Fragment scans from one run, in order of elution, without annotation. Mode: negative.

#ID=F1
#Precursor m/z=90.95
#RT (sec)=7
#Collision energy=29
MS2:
[90.73:100]
[70.95:1]
END

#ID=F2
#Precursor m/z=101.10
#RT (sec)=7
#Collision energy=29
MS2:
[100.77:100]
[81.76:1]
[82.89:1]
END

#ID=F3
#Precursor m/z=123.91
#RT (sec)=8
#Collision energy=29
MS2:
[61.69:100]
[79.67:83]
[123.82:32]
[104.90:11]
[59.69:5]
[105.89:5]
[103.66:4]
[78.68:3]
END

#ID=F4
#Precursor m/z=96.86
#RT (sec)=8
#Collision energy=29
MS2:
[96.68:100]
[52.62:3]
END

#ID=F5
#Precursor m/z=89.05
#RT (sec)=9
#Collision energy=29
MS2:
[88.69:100]
[87.82:8]
END

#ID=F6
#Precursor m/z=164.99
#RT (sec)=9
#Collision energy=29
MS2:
[101.89:100]
[137.00:55]
[148.81:41]
[136.08:28]
[120.87:25]
[164.90:25]
[74.84:20]
[73.94:18]
[100.83:14]
[120.05:14]
[102.83:13]
[145.81:13]
[146.94:12]
[149.92:9]
[132.97:8]
[93.02:8]
[114.80:8]
[133.87:7]
[86.77:7]
[88.84:6]
[132.03:6]
[117.84:5]
[137.93:4]
[100.10:4]
[90.97:4]
[116.84:4]
[87.89:4]
[135.24:4]
[75.89:4]
[115.85:4]
[118.95:3]
[72.66:3]
[150.91:3]
[71.71:3]
[104.76:3]
[147.91:2]
END

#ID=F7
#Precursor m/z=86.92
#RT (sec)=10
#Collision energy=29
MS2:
[86.79:100]
[86.14:14]
END

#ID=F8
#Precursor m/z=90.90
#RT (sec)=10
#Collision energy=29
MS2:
[90.80:100]
[89.02:1]
[58.90:1]
END

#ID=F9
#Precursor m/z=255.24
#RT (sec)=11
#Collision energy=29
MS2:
[255.23:100]
[237.11:50]
[235.92:12]
[211.02:11]
[234.01:10]
[213.85:9]
[242.08:9]
[239.43:9]
[209.02:8]
[238.30:7]
[182.42:6]
[183.14:6]
[244.97:5]
[103.88:4]
[176.39:3]
[191.74:3]
[224.32:3]
[191.05:3]
[219.01:3]
[193.06:2]
[210.09:2]
END

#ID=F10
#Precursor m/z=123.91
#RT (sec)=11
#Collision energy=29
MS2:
[79.59:100]
[61.66:97]
[123.76:35]
[104.80:9]
[105.85:4]
[103.69:4]
[59.80:3]
[91.78:2]
END

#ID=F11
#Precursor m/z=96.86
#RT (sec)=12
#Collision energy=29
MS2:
[96.73:100]
[52.67:3]
[68.96:1]
END

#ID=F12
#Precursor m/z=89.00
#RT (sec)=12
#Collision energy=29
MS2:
[88.73:100]
[59.02:1]
END

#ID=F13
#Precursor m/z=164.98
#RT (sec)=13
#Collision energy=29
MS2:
[101.71:100]
[136.86:82]
[148.94:63]
[120.87:42]
[146.64:24]
[135.91:23]
[164.81:21]
[101.09:18]
[132.97:16]
[73.91:16]
[102.83:13]
[74.84:13]
[149.90:13]
[92.62:13]
[75.77:10]
[115.75:8]
[59.85:8]
[86.72:8]
[121.77:8]
[84.87:7]
[73.05:7]
[83.73:6]
[104.71:6]
[60.82:6]
[114.81:5]
[120.09:5]
[117.93:5]
[131.91:5]
[135.01:5]
[163.30:5]
[133.97:5]
[147.86:4]
[138.06:4]
[87.88:3]
[103.64:3]
[90.97:3]
END

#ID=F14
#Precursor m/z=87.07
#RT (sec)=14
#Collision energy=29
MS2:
[86.79:100]
[85.90:7]
END

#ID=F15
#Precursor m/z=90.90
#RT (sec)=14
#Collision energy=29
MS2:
[90.81:100]
[88.92:1]
END

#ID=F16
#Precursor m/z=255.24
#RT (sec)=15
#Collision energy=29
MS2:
[255.46:100]
[237.18:62]
[235.91:28]
[243.19:11]
[101.57:8]
[226.94:8]
[127.02:5]
[186.10:5]
[135.04:5]
[238.42:5]
[242.15:4]
[170.94:4]
[223.10:3]
[211.19:3]
[240.90:3]
[154.77:3]
[167.06:3]
END

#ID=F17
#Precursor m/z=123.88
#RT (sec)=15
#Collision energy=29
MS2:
[61.74:100]
[79.80:76]
[123.78:29]
[79.12:17]
[104.91:9]
[103.99:3]
END

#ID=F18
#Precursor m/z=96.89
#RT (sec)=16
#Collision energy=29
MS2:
[96.88:100]
[52.68:3]
END

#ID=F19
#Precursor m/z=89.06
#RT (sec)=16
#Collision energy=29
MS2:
[88.68:100]
[87.73:6]
END

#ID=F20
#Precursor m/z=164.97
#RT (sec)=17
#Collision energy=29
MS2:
[101.85:100]
[136.96:89]
[148.70:85]
[120.87:54]
[73.81:33]
[132.93:32]
[165.01:29]
[135.88:28]
[146.92:22]
[74.73:19]
[117.86:16]
[100.25:16]
[119.93:15]
[122.02:14]
[104.69:13]
[101.19:13]
[92.88:13]
[102.73:12]
[149.88:12]
[86.71:11]
[131.78:9]
[59.95:8]
[145.74:8]
[105.86:8]
[58.77:6]
[114.88:6]
[133.98:6]
[83.14:6]
[103.67:5]
[91.90:5]
[117.09:4]
[75.54:4]
[60.73:4]
[115.86:3]
[134.91:3]
[83.75:3]
END

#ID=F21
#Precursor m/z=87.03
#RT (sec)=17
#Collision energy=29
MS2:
[86.70:100]
END

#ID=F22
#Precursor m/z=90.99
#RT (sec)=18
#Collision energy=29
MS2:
[90.76:100]
[88.80:1]
[71.88:1]
[87.90:1]
END

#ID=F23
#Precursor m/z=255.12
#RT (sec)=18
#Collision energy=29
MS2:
[255.26:100]
[237.22:96]
[236.55:69]
[211.18:32]
[243.15:20]
[242.41:19]
[195.51:16]
[233.66:10]
[249.07:9]
[234.73:9]
[198.26:8]
[161.26:8]
[170.96:8]
[208.05:7]
[102.10:6]
[245.41:5]
[108.94:5]
[155.04:4]
[237.84:4]
[214.18:3]
END

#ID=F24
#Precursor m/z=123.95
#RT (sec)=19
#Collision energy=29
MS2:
[61.66:100]
[79.57:61]
[123.93:25]
[104.81:5]
[103.87:3]
[59.93:3]
[78.69:2]
END

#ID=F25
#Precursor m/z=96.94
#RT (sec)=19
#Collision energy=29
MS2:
[96.59:100]
[52.75:3]
END

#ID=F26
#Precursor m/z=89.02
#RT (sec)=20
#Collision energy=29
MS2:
[88.86:100]
[88.20:25]
END

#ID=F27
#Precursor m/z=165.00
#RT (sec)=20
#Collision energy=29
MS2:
[101.87:100]
[148.88:61]
[136.80:59]
[120.84:38]
[164.94:28]
[132.99:21]
[136.16:20]
[100.82:19]
[74.83:15]
[146.95:15]
[73.88:13]
[102.78:10]
[86.68:8]
[133.94:7]
[118.92:7]
[60.83:7]
[145.92:7]
[114.62:7]
[90.82:7]
[59.73:7]
[150.04:7]
[99.67:7]
[119.79:6]
[92.76:6]
[131.79:5]
[115.70:5]
[75.87:4]
[88.00:4]
[122.08:3]
[138.12:3]
[126.00:3]
[83.85:2]
[147.93:2]
END

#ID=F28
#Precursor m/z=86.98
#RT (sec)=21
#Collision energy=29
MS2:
[86.69:100]
END

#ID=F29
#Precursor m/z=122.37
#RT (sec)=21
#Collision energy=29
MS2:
[77.75:100]
[59.78:60]
[93.96:48]
[104.86:45]
[103.71:42]
[93.10:28]
[74.88:7]
END

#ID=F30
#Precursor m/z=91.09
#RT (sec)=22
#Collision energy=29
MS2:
[88.87:100]
END

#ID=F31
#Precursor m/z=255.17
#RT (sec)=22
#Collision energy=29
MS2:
[255.45:100]
[237.01:56]
[225.82:11]
[191.86:11]
[238.01:7]
[194.90:7]
[210.85:6]
[236.07:6]
[251.76:5]
[229.88:5]
[242.01:5]
[188.88:5]
[88.77:5]
[178.82:5]
[192.84:4]
[193.95:2]
[173.21:2]
[222.22:2]
[89.51:2]
[199.29:2]
[227.92:2]
[149.91:2]
[240.84:2]
END

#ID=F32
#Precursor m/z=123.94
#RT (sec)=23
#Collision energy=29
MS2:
[61.59:100]
[79.79:63]
[123.74:25]
[79.07:20]
[104.91:6]
[105.90:3]
END

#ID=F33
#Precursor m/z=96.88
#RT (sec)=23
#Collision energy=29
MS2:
[96.64:100]
[52.60:3]
END

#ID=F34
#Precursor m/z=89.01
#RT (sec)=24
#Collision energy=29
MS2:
[88.78:100]
[70.91:1]
END

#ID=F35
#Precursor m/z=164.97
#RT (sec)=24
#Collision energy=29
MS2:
[101.88:100]
[136.76:77]
[148.96:37]
[120.87:24]
[102.95:21]
[164.84:21]
[135.82:21]
[146.94:20]
[73.60:17]
[132.92:15]
[74.78:15]
[133.83:12]
[92.84:11]
[131.88:8]
[117.88:8]
[59.89:7]
[100.95:7]
[75.88:6]
[130.84:5]
[137.89:5]
[118.96:5]
[150.05:5]
[121.81:4]
[72.66:4]
[90.62:4]
[60.75:4]
[134.99:4]
[84.76:4]
[114.63:4]
[148.22:3]
[124.03:3]
[86.96:3]
[89.84:3]
[104.96:3]
[115.71:3]
[83.92:3]
END

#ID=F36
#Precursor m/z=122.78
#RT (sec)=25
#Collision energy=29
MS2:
[122.83:100]
[104.87:9]
[77.90:6]
[79.30:3]
[103.83:3]
[60.94:3]
[59.92:2]
[92.91:1]
[58.90:1]
END

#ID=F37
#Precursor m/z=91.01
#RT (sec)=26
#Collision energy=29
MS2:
[90.76:100]
[88.83:1]
[60.02:1]
END

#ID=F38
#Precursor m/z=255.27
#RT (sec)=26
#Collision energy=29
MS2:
[255.29:100]
[236.87:85]
[211.26:42]
[227.17:30]
[236.13:25]
[228.28:18]
[234.15:15]
[224.28:9]
[152.81:7]
[95.77:5]
[192.86:5]
[210.20:4]
[115.90:4]
[212.97:3]
[237.55:3]
[139.00:3]
END

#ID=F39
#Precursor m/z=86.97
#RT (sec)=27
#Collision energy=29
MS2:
[86.80:100]
[85.88:11]
END

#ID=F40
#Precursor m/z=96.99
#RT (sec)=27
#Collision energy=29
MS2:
[96.79:100]
[52.74:2]
END

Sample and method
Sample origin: Nicotiana tabacum
Strain: White Burley
Method: LC-MS negative ion mode, Thermo LTQ
Material: leaf
Title: M-CMV infected Nicotiana tabacum
Repository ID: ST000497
